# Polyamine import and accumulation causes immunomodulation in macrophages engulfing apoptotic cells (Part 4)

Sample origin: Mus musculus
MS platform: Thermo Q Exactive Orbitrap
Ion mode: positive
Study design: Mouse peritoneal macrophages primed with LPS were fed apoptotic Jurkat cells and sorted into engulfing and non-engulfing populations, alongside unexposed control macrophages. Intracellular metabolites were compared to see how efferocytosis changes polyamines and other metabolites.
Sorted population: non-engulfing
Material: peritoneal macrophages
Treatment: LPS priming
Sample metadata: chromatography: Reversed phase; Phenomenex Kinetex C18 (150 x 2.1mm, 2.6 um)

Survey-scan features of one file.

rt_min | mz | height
2.35 | 762.598 | 3.6e4
2.35 | 538.518 | 3.5e4
2.35 | 425.213 | 1.9e4
2.36 | 112.051 | 5.0e5
2.36 | 140.077 | 7.8e4
2.36 | 100.076 | 7.6e4
2.36 | 81.043 | 6.3e4
2.36 | 113.107 | 4.5e4
2.36 | 136.076 | 2.6e4
2.37 | 87.092 | 1.3e5
2.37 | 100.060 | 1.2e5
2.37 | 678.477 | 7.3e4
2.37 | 322.294 | 4.1e4
2.37 | 375.321 | 2.8e4
2.37 | 170.117 | 2.6e4
2.37 | 182.092 | 2.6e4
2.37 | 101.067 | 3.7e5
2.37 | 634.451 | 8.4e4
2.37 | 590.425 | 7.6e4
2.37 | 119.061 | 4.1e4
2.37 | 118.065 | 3.6e4
2.37 | 278.247 | 3.0e4
2.37 | 173.082 | 2.8e4
2.37 | 163.061 | 2.7e4
2.37 | 133.076 | 2.0e4
2.37 | 199.987 | 1.9e4
2.37 | 155.069 | 1.9e4
2.38 | 546.399 | 6.1e4
2.39 | 458.346 | 4.7e4
2.39 | 132.055 | 4.1e4
2.39 | 146.071 | 2.6e4
2.39 | 124.093 | 2.0e4
2.39 | 72.045 | 5.6e5
2.39 | 136.087 | 3.0e5
2.39 | 160.074 | 8.7e4
2.39 | 176.093 | 4.0e4
2.39 | 114.068 | 3.1e4
2.39 | 153.077 | 3.0e4
2.39 | 110.084 | 2.5e4
2.39 | 206.103 | 2.3e4
